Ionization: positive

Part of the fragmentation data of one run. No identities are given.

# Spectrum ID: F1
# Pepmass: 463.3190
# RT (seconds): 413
mass/charge RA
463.3128 1.00
133.1038 0.16
105.0734 0.13
143.0883 0.13
119.0896 0.12
145.1058 0.11
157.1048 0.10
197.1405 0.09
91.0566 0.09
159.1184 0.09
377.1976 0.09
95.0876 0.08
169.1017 0.08
171.1225 0.08
107.0890 0.08
173.1355 0.08
93.0718 0.08
81.0727 0.08

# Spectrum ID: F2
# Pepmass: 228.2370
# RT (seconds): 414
mass/charge RA
228.2379 1.00
72.0489 0.25
116.1108 0.12
102.0967 0.11
100.0758 0.11
130.1285 0.10
107.0593 0.10
103.0577 0.09
95.0887 0.07
81.0771 0.06
185.0273 0.05
79.0608 0.05
114.1040 0.04
95.0541 0.04
87.0701 0.04
85.1037 0.04
119.0883 0.04
170.1533 0.04

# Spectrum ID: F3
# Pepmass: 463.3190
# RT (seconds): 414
mass/charge RA
145.1057 1.00
185.1377 0.71
105.0735 0.59
131.0874 0.52
183.1211 0.48
117.0742 0.47
107.0867 0.44
197.1401 0.43
91.0580 0.43
171.1233 0.37
157.1055 0.36
169.1033 0.35
159.1219 0.34
143.0903 0.34
195.1218 0.33
79.0567 0.31
133.1056 0.30
215.0943 0.28

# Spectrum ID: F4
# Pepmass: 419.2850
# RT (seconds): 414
mass/charge RA
419.2859 1.00
91.0572 0.17
142.0625 0.07
293.1435 0.07
184.9490 0.04
171.0663 0.03
333.1738 0.03
155.0740 0.03
169.1300 0.02
181.1089 0.02
294.1552 0.02
105.0766 0.02
103.0558 0.02
235.1272 0.02
292.1244 0.01
347.2083 0.01
332.2106 0.01
291.1820 0.01

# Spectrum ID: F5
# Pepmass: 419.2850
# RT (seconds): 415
mass/charge RA
419.2869 1.00
91.0576 0.13
333.1753 0.11
293.1386 0.07
155.0710 0.04
142.0624 0.03
171.0706 0.03
112.0554 0.03
160.1221 0.02
83.0144 0.02
223.1552 0.02
315.2025 0.02
103.0554 0.02
95.0895 0.02
192.1000 0.02
138.0563 0.02
184.9558 0.02
211.1505 0.02

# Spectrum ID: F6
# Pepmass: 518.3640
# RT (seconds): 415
mass/charge RA
518.3664 1.00
137.0736 0.61
86.1005 0.14
201.1283 0.11
138.0783 0.06
199.1869 0.05
84.0475 0.05
102.0584 0.04
185.1724 0.03
245.1886 0.03
336.2181 0.03
421.3111 0.03
500.3534 0.03
248.1075 0.03
501.3671 0.02
213.1633 0.02
215.1051 0.02
308.2290 0.02

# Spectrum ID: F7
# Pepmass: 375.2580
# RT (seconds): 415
mass/charge RA
375.2601 1.00
88.0421 0.13
95.0823 0.12
55.0550 0.11
169.1022 0.10
167.0918 0.09
306.9729 0.09
127.0480 0.09
282.8904 0.07
81.0469 0.07
105.0751 0.07
250.1188 0.06
84.0820 0.06
124.0227 0.06
85.0100 0.06
298.1808 0.06
97.0806 0.05
159.0524 0.05

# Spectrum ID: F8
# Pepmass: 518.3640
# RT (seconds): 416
mass/charge RA
518.3665 1.00
137.0723 0.53
86.1004 0.09
138.0766 0.04
147.0600 0.03
199.1814 0.03
201.1284 0.03
500.3583 0.03
102.0595 0.02
227.1854 0.02
178.1240 0.02
404.2873 0.02
79.0592 0.02
328.1935 0.02
229.1242 0.01
156.0839 0.01
130.0573 0.01
81.0768 0.01

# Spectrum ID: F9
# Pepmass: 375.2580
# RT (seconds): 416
mass/charge RA
375.2620 1.00
249.1138 0.22
289.1481 0.15
192.9896 0.14
106.0519 0.14
346.0129 0.13
126.0372 0.10
292.9777 0.10
107.0912 0.10
257.0266 0.10
333.1616 0.10
252.0864 0.08
139.9985 0.08
60.0436 0.08
268.1362 0.08
128.1128 0.08
138.0849 0.08
159.0621 0.06

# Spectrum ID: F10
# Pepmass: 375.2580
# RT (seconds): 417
mass/charge RA
375.2607 1.00
249.1153 0.10
185.0995 0.09
251.9706 0.05
279.2016 0.04
105.0701 0.04
123.0004 0.04
220.9884 0.03
111.0462 0.03
129.0712 0.03
71.0185 0.03
111.0761 0.03
120.0843 0.03
258.9057 0.03
83.0080 0.03
131.0935 0.03
142.9742 0.03
154.1593 0.03

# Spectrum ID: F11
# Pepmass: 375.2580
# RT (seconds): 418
mass/charge RA
375.2567 1.00
249.1171 0.10
221.9856 0.05
250.1148 0.04
336.0114 0.04
93.0720 0.03
129.0580 0.03
251.1223 0.02
290.1494 0.02
121.1051 0.02
192.9971 0.02
269.0516 0.02
173.1231 0.02
207.1229 0.02
111.0834 0.02
162.0890 0.02
246.1012 0.02
291.9713 0.02

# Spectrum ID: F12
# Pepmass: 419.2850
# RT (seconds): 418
mass/charge RA
419.2852 1.00
293.1458 0.14
379.2325 0.11
405.2585 0.10
263.1583 0.10
218.1603 0.08
308.1892 0.05
142.0641 0.05
379.2514 0.03
91.0561 0.03
119.0889 0.02
98.0384 0.02
105.0766 0.02
147.1072 0.02
305.1684 0.02
186.0967 0.02
319.1933 0.02
155.0730 0.02

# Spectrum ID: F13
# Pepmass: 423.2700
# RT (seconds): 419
mass/charge RA
405.2607 1.00
379.2435 0.98
263.1580 0.42
293.1699 0.33
380.2464 0.27
308.1960 0.22
218.1596 0.22
406.2618 0.19
192.1454 0.13
334.2078 0.13
264.1616 0.09
319.1860 0.09
309.1966 0.08
147.1098 0.08
188.1097 0.06
186.0948 0.06
294.1739 0.06
175.1377 0.06

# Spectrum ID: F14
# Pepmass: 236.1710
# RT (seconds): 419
mass/charge RA
122.1005 1.00
107.0763 0.27
106.0684 0.16
150.1324 0.11
123.1035 0.09
108.0835 0.06
146.0995 0.05
178.1275 0.04
160.1163 0.04
120.0852 0.04
132.0845 0.03
121.0875 0.03
134.1009 0.03
135.1071 0.03
192.1432 0.03
131.0808 0.03
149.1252 0.03
145.0944 0.03

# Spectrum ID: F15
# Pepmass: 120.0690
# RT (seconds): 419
mass/charge RA
106.0679 1.00
77.0425 0.42
92.0440 0.14
91.0562 0.13
79.0544 0.10
80.0562 0.07
104.0657 0.06
103.0549 0.05
92.0609 0.05
78.0397 0.05
66.0408 0.04
89.0427 0.04
102.0519 0.04
78.0615 0.04

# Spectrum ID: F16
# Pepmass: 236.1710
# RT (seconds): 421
mass/charge RA
122.1000 1.00
107.0769 0.28
106.0685 0.15
150.1323 0.11
123.1042 0.07
108.0830 0.07
146.1004 0.05
160.1163 0.05
178.1269 0.05
134.1008 0.04
136.1154 0.04
135.1044 0.04
105.0729 0.04
94.0683 0.03
121.0934 0.03
194.1589 0.03
132.0840 0.03
164.1117 0.03

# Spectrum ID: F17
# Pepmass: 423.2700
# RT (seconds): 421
mass/charge RA
379.2431 1.00
405.2595 0.96
263.1590 0.55
293.1697 0.43
218.1572 0.29
380.2451 0.28
308.1917 0.25
406.2671 0.24
192.1420 0.18
294.1735 0.07
291.1945 0.07
264.1626 0.06
319.1808 0.06
214.1249 0.06
333.2023 0.05
321.2025 0.05
186.0958 0.05
147.1063 0.05

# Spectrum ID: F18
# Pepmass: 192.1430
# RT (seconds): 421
mass/charge RA
134.1006 1.00
120.0846 0.68
121.0912 0.49
106.0680 0.42
107.0726 0.24
119.0760 0.21
148.1156 0.20
149.1215 0.18
77.0425 0.17
94.0674 0.15
118.0675 0.12
135.1043 0.12
91.0573 0.12
132.0857 0.11
122.0968 0.10
108.0849 0.09
79.0588 0.08
145.0944 0.07

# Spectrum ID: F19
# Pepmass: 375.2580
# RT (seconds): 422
mass/charge RA
375.2587 1.00
220.9873 0.25
249.1144 0.21
251.9567 0.21
292.9817 0.19
371.9258 0.12
223.1593 0.11
121.1122 0.09
95.0866 0.09
83.0791 0.08
84.0839 0.08
157.0660 0.08
160.1194 0.07
295.8572 0.07
145.1046 0.06
167.0732 0.06
277.8478 0.06
179.9812 0.06

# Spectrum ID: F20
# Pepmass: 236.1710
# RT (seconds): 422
mass/charge RA
122.1000 1.00
107.0765 0.28
106.0677 0.16
150.1321 0.12
123.1061 0.07
146.1008 0.06
108.0832 0.06
178.1274 0.05
192.1440 0.05
136.1163 0.05
132.0845 0.04
134.1021 0.04
135.1066 0.04
121.0917 0.04
149.1234 0.04
160.1160 0.04
148.1162 0.03
120.0851 0.03

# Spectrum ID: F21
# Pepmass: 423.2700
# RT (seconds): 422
mass/charge RA
405.2583 1.00
379.2434 0.91
263.1563 0.50
293.1671 0.40
308.1896 0.34
192.1444 0.27
380.2526 0.23
218.1589 0.22
406.2643 0.19
319.1901 0.11
294.1722 0.10
147.1073 0.09
264.1641 0.08
334.2053 0.07
291.1857 0.07
188.1098 0.06
133.0560 0.06
255.1916 0.06

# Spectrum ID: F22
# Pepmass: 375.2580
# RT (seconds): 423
mass/charge RA
375.2575 1.00
220.9922 0.46
167.0730 0.24
157.0981 0.20
314.2044 0.19
305.9926 0.17
232.0025 0.17
108.0840 0.16
106.1152 0.15
191.1111 0.15
208.9839 0.14
225.1589 0.12
81.0767 0.12
184.1223 0.12
250.1218 0.12
79.0585 0.11
200.1160 0.11
253.0065 0.11

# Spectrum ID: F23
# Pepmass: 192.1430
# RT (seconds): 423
mass/charge RA
134.1008 1.00
120.0837 0.89
106.0678 0.39
121.0908 0.37
107.0772 0.19
148.1174 0.16
91.0581 0.15
118.0712 0.13
122.0979 0.12
108.0826 0.10
77.0379 0.08
119.0791 0.08
149.1194 0.07
123.1012 0.07
93.0700 0.06
144.0847 0.06
147.0686 0.06
135.1059 0.06

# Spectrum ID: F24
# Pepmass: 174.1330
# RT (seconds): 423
mass/charge RA
158.0993 1.00
144.0862 0.57
159.1078 0.36
115.0574 0.26
143.0755 0.21
145.0859 0.17
131.0656 0.16
91.0569 0.15
141.0730 0.14
142.0850 0.14
157.0916 0.13
160.1128 0.13
156.0839 0.12
172.1151 0.11
128.0651 0.10
117.0769 0.10
134.1054 0.09
130.0663 0.09

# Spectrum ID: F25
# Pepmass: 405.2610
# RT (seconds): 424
mass/charge RA
136.0799 1.00
218.1584 0.62
237.1571 0.40
263.1618 0.29
123.0464 0.27
165.0599 0.22
140.1116 0.18
334.2053 0.18
119.0546 0.16
294.1939 0.16
366.0443 0.15
240.1333 0.14
192.1434 0.14
266.9777 0.13
167.1209 0.13
263.1023 0.13
91.0569 0.12
147.1082 0.11

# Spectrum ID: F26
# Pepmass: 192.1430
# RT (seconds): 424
mass/charge RA
134.0998 1.00
120.0845 0.82
106.0702 0.50
121.0900 0.39
119.0770 0.20
118.0710 0.16
91.0589 0.15
117.0763 0.12
77.0439 0.11
107.0750 0.11
149.1209 0.10
159.1051 0.09
108.0865 0.09
132.0832 0.09
148.1147 0.07
93.0774 0.07
151.0560 0.06
72.9432 0.06

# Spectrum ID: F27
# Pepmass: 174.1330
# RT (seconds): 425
mass/charge RA
158.1014 1.00
91.0572 0.78
144.0863 0.70
159.0978 0.66
145.0895 0.38
118.0666 0.38
115.0586 0.37
157.0914 0.31
129.0686 0.23
159.1102 0.23
130.0673 0.22
79.0582 0.19
143.0777 0.19
136.0633 0.15
108.0846 0.12
146.1048 0.12
118.0940 0.09
156.0897 0.09

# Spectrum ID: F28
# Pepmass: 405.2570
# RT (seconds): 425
mass/charge RA
136.0807 1.00
165.0599 0.69
123.0474 0.63
405.2528 0.47
218.1576 0.43
119.0525 0.38
147.0480 0.23
291.1884 0.22
390.0847 0.19
334.2062 0.18
226.1640 0.15
169.1236 0.13
263.1591 0.13
146.0987 0.12
182.0836 0.11
168.1089 0.11
145.1031 0.10
118.0738 0.10

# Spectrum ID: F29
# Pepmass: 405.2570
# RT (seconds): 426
mass/charge RA
136.0798 1.00
119.0541 0.49
91.0579 0.33
123.0462 0.30
218.1566 0.23
291.1838 0.22
334.2099 0.21
405.2585 0.17
147.0472 0.16
165.0589 0.16
295.9175 0.16
263.1558 0.12
143.0846 0.11
347.2182 0.11
137.0845 0.10
276.1381 0.09
152.0294 0.09
119.0819 0.09

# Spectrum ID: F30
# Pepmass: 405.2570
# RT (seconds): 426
mass/charge RA
136.0792 1.00
119.0542 0.27
405.2628 0.27
165.0604 0.26
123.0491 0.23
218.1588 0.22
91.0570 0.22
147.1085 0.17
291.1933 0.12
120.0565 0.08
266.9700 0.08
117.0800 0.08
335.2151 0.08
147.0496 0.08
134.1053 0.06
169.0643 0.06
216.0753 0.06
133.1083 0.06

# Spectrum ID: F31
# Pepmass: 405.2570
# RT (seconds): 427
mass/charge RA
136.0801 1.00
405.2627 0.76
334.2088 0.47
91.0585 0.45
218.1644 0.43
165.0641 0.42
119.0521 0.35
335.2083 0.25
122.0987 0.23
123.0458 0.23
192.1430 0.21
213.0866 0.19
109.1023 0.18
148.1117 0.17
147.1131 0.17
182.0859 0.17
291.1803 0.15
254.1709 0.15

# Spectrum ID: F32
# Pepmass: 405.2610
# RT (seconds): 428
mass/charge RA
218.1608 1.00
136.0804 1.00
334.2112 0.66
405.2594 0.66
333.2014 0.40
263.1567 0.27
147.1046 0.27
91.0592 0.26
123.0495 0.26
147.0479 0.22
119.0512 0.21
364.1154 0.19
137.0807 0.15
165.0553 0.15
167.1281 0.14
105.0709 0.14
219.1640 0.14
165.0656 0.13

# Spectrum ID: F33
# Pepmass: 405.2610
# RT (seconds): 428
mass/charge RA
218.1613 1.00
405.2564 0.82
334.2131 0.55
136.0813 0.49
123.0486 0.40
147.1084 0.34
219.1615 0.33
192.1434 0.32
147.0507 0.26
148.1230 0.24
91.0587 0.20
165.0623 0.17
170.0969 0.17
264.1644 0.15
144.0928 0.14
263.1576 0.13
333.1998 0.12
390.0928 0.12

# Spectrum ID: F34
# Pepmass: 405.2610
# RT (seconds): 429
mass/charge RA
405.2561 1.00
218.1631 0.79
334.2078 0.35
136.0810 0.32
263.1490 0.26
130.0799 0.17
147.1031 0.16
240.1436 0.16
390.1089 0.16
165.0601 0.14
192.1450 0.14
167.1140 0.13
123.0503 0.13
182.0849 0.12
175.1372 0.12
219.1573 0.11
119.0536 0.11
168.0956 0.11

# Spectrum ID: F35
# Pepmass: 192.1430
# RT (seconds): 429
mass/charge RA
134.1006 1.00
120.0837 0.62
106.0686 0.22
121.0935 0.20
77.0422 0.20
118.0707 0.16
151.0603 0.12
78.9875 0.11
107.0746 0.10
105.0734 0.10
165.0820 0.09
164.0689 0.08
148.1110 0.07
135.1061 0.07
149.1223 0.07
135.0536 0.05
107.0825 0.05
122.1006 0.05

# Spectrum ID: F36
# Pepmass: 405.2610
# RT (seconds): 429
mass/charge RA
405.2602 1.00
136.0805 0.81
218.1589 0.65
334.2115 0.35
263.1667 0.24
305.9849 0.24
119.0543 0.23
219.1619 0.23
146.0992 0.20
147.1133 0.16
289.8467 0.15
135.1094 0.14
121.0879 0.14
91.0597 0.13
335.2224 0.13
248.9745 0.12
362.2755 0.11
224.9708 0.11

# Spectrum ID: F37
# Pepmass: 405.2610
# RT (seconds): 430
mass/charge RA
405.2592 1.00
218.1587 0.50
136.0795 0.40
334.2193 0.33
263.1584 0.27
119.0532 0.27
123.0479 0.23
141.9805 0.22
364.1110 0.17
165.0597 0.17
219.1615 0.16
334.1911 0.15
335.2278 0.15
146.0917 0.14
254.1899 0.12
147.1088 0.11
390.0889 0.11
169.9745 0.11

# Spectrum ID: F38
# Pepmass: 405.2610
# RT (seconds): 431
mass/charge RA
136.0805 1.00
137.0805 0.90
405.2560 0.89
119.0546 0.39
263.1623 0.34
218.1620 0.30
91.0606 0.28
319.1790 0.26
141.9804 0.26
266.9808 0.24
347.2148 0.21
291.1962 0.21
159.0084 0.20
320.0058 0.20
147.1043 0.19
264.1624 0.19
165.9866 0.17
334.2168 0.15

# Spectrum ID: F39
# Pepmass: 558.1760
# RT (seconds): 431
mass/charge RA
406.1136 1.00
390.0830 0.64
407.1174 0.17
448.1236 0.13
391.0847 0.11
498.1526 0.11
305.9882 0.09
408.1112 0.08
392.0806 0.07
292.9810 0.06
334.0191 0.05
364.1026 0.04
348.0330 0.03
388.1026 0.03
497.1569 0.03
293.9861 0.03
460.1252 0.03
449.1295 0.03

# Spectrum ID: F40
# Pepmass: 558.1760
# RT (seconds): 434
mass/charge RA
406.1148 1.00
390.0840 0.66
448.1252 0.18
407.1179 0.17
408.1170 0.16
305.9903 0.15
391.0818 0.14
392.0792 0.09
498.1558 0.09
292.9807 0.07
388.1043 0.07
364.0990 0.06
497.1566 0.06
348.0362 0.06
111.0591 0.06
334.0180 0.06
460.1229 0.05
293.9872 0.05

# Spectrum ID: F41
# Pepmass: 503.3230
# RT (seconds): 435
mass/charge RA
503.3247 1.00
457.1256 0.11
391.1088 0.07
443.1400 0.05
458.1192 0.04
459.3338 0.03
95.0892 0.03
459.1772 0.03
392.0925 0.03
417.1011 0.03
95.0535 0.03
374.0851 0.03
108.0839 0.03
375.0822 0.03
376.0692 0.02
459.1135 0.02
485.3080 0.02
376.1043 0.02

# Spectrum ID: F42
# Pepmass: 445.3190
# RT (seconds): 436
mass/charge RA
105.0733 1.00
131.0892 0.81
145.1057 0.80
119.0888 0.70
93.0738 0.64
91.0569 0.63
143.0905 0.63
183.1230 0.61
107.0890 0.55
157.1049 0.53
171.1208 0.52
133.1052 0.48
185.1359 0.46
169.1044 0.46
95.0891 0.43
209.1398 0.41
117.0740 0.38
197.1368 0.37

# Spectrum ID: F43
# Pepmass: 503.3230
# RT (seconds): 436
mass/charge RA
503.3252 1.00
457.1275 0.75
350.0893 0.43
391.1184 0.32
417.1006 0.27
458.1295 0.27
392.0979 0.21
485.1565 0.17
375.0880 0.17
95.0507 0.13
145.0695 0.12
443.1459 0.09
391.1439 0.09
467.1334 0.09
390.0853 0.09
379.2398 0.09
129.0724 0.08
377.0869 0.08

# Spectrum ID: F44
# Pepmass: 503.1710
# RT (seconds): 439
mass/charge RA
457.1300 1.00
391.1137 0.47
503.1725 0.37
392.1055 0.28
375.0849 0.23
443.1515 0.22
417.0992 0.21
350.0879 0.19
376.0688 0.16
485.1638 0.15
461.1661 0.15
458.1438 0.14
309.0589 0.13
292.9799 0.13
443.1114 0.12
377.0820 0.11
444.1410 0.11
385.1605 0.11

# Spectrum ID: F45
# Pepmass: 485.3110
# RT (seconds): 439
mass/charge RA
192.1420 1.00
376.0612 0.66
121.0887 0.61
145.1023 0.38
470.1165 0.35
279.2303 0.30
112.0794 0.29
250.0384 0.28
84.0490 0.26
143.0929 0.24
134.1082 0.24
443.1104 0.24
172.1014 0.23
236.1692 0.23
166.1280 0.22
390.0678 0.20
208.9865 0.19
85.0541 0.18

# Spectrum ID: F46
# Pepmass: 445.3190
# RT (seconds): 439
mass/charge RA
145.1046 1.00
105.0733 0.80
93.0742 0.67
133.1066 0.61
143.0893 0.58
183.1212 0.51
131.0899 0.51
119.0892 0.47
157.1056 0.45
91.0569 0.42
169.1054 0.42
107.0888 0.40
195.1216 0.39
129.0748 0.38
185.1394 0.33
159.1208 0.31
155.0893 0.30
171.1196 0.30

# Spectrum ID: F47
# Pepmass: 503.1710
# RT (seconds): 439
mass/charge RA
457.1311 1.00
350.0907 0.28
503.1703 0.27
458.1326 0.25
375.0852 0.24
443.1487 0.19
391.1092 0.18
485.1603 0.18
445.1253 0.14
376.0711 0.14
393.1015 0.12
459.1262 0.12
292.9799 0.11
392.1183 0.11
376.0963 0.11
469.1290 0.09
378.0822 0.08
377.0909 0.08

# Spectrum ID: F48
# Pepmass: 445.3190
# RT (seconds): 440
mass/charge RA
145.1062 1.00
93.0730 0.72
133.1054 0.61
105.0733 0.60
119.0888 0.59
157.1064 0.57
131.0883 0.50
91.0572 0.48
95.0885 0.48
143.0893 0.47
107.0895 0.46
117.0726 0.43
169.1053 0.41
197.1384 0.36
183.1220 0.34
171.1234 0.33
185.1347 0.32
195.1215 0.31

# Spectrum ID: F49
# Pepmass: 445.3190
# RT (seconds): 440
mass/charge RA
145.1052 1.00
131.0897 0.95
105.0732 0.83
157.1045 0.77
197.1377 0.72
91.0580 0.71
143.0914 0.67
155.0904 0.61
93.0726 0.59
95.0896 0.58
195.1211 0.56
129.0726 0.54
119.0895 0.48
117.0748 0.47
185.1395 0.45
181.1068 0.45
183.1218 0.41
182.1110 0.40

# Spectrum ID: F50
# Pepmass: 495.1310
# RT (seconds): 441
mass/charge RA
390.0843 1.00
305.9886 0.30
391.0858 0.18
292.9807 0.17
334.0206 0.11
392.0826 0.11
291.9743 0.11
293.9860 0.10
348.0362 0.08
320.0061 0.07
252.9622 0.06
306.9916 0.04
294.9813 0.04
251.9571 0.04
307.9855 0.03
250.9447 0.03
169.9766 0.03
336.0173 0.03

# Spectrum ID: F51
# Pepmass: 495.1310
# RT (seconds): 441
mass/charge RA
390.0850 1.00
305.9897 0.31
391.0869 0.22
292.9806 0.18
392.0822 0.15
334.0201 0.13
293.9853 0.10
252.9615 0.09
348.0370 0.09
320.0037 0.07
291.9753 0.06
306.9930 0.05
307.9845 0.04
251.9535 0.04
408.0973 0.03
250.9460 0.03
294.9879 0.03
169.9777 0.02

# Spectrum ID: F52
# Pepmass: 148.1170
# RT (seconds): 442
mass/charge RA
132.0859 1.00
118.0675 1.00
117.0628 0.52
91.0564 0.46
77.0426 0.35
98.9654 0.27
133.0916 0.27
106.0703 0.24
120.0820 0.19
146.1001 0.17
89.0409 0.13
105.0730 0.12
123.0945 0.11
92.0538 0.10
124.9692 0.10
107.0753 0.09
78.0455 0.09
131.0712 0.08

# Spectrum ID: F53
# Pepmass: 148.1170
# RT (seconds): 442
mass/charge RA
91.0570 1.00
132.0860 0.66
117.0631 0.60
118.0699 0.53
77.0430 0.33
133.0939 0.30
117.0527 0.25
106.0721 0.23
115.0583 0.19
105.0534 0.18
148.1177 0.18
93.0546 0.17
118.0617 0.13
89.0399 0.09
105.0692 0.09
121.0942 0.09
124.9646 0.08
94.0661 0.08

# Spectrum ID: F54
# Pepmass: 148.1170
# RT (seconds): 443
mass/charge RA
118.0684 1.00
117.0614 0.98
132.0868 0.89
131.0799 0.33
107.0753 0.27
91.0587 0.22
146.0997 0.19
80.9390 0.16
133.0939 0.15
108.0800 0.14
130.0713 0.14
77.0387 0.13
93.0585 0.13
94.0714 0.12
106.0678 0.12
105.0744 0.11
79.0634 0.09
98.9658 0.08

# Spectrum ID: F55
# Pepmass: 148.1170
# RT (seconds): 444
mass/charge RA
132.0850 1.00
117.0629 0.98
118.0690 0.74
91.0567 0.52
133.0887 0.36
106.0675 0.32
105.0761 0.30
80.0529 0.28
116.0626 0.21
115.0563 0.20
120.0839 0.19
98.9644 0.19
124.9607 0.16
94.0668 0.15
146.1075 0.14
131.0708 0.13
146.0739 0.11
90.0486 0.10

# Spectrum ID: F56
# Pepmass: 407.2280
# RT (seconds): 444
mass/charge RA
407.2288 1.00
292.9781 0.51
224.1268 0.31
181.0985 0.24
356.8744 0.24
382.2805 0.22
323.0829 0.16
146.0986 0.16
291.9661 0.15
294.9721 0.15
279.9810 0.15
84.0428 0.13
338.8593 0.12
305.9932 0.12
391.0837 0.12
85.0486 0.11
225.9726 0.11
166.1289 0.10

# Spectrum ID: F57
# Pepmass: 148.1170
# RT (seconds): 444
mass/charge RA
132.0861 1.00
118.0681 0.90
117.0632 0.78
146.0972 0.40
64.9294 0.28
91.0604 0.24
89.0415 0.21
130.0685 0.18
77.0425 0.16
120.0861 0.14
122.0995 0.13
94.0692 0.12
97.9590 0.12
79.0579 0.11
131.0760 0.10
104.0510 0.07
103.0568 0.07
148.1208 0.07

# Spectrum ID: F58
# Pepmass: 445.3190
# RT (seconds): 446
mass/charge RA
105.0738 1.00
145.1044 0.95
131.0889 0.81
133.1044 0.58
119.0887 0.57
91.0584 0.57
93.0726 0.57
143.0898 0.56
169.1061 0.56
117.0725 0.56
171.1206 0.53
195.1258 0.45
183.1201 0.44
95.0895 0.39
157.1062 0.38
197.1385 0.35
155.0901 0.34
185.1364 0.29

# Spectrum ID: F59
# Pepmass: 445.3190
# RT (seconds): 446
mass/charge RA
105.0728 1.00
91.0580 0.85
93.0740 0.83
119.0891 0.82
145.1055 0.76
133.1064 0.62
131.0886 0.61
185.1348 0.59
155.0903 0.56
169.1073 0.55
195.1212 0.53
183.1254 0.53
171.1228 0.48
117.0737 0.47
129.0736 0.46
107.0894 0.45
159.1190 0.44
157.1065 0.44

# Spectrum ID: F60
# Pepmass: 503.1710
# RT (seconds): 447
mass/charge RA
457.1275 1.00
391.1158 0.40
350.0895 0.35
458.1301 0.27
443.1442 0.25
503.1737 0.25
485.1585 0.20
459.1285 0.16
375.0854 0.15
392.1070 0.13
376.0742 0.13
374.0901 0.11
461.1654 0.08
417.0935 0.08
445.1278 0.08
376.1057 0.07
460.1364 0.06
418.0927 0.06
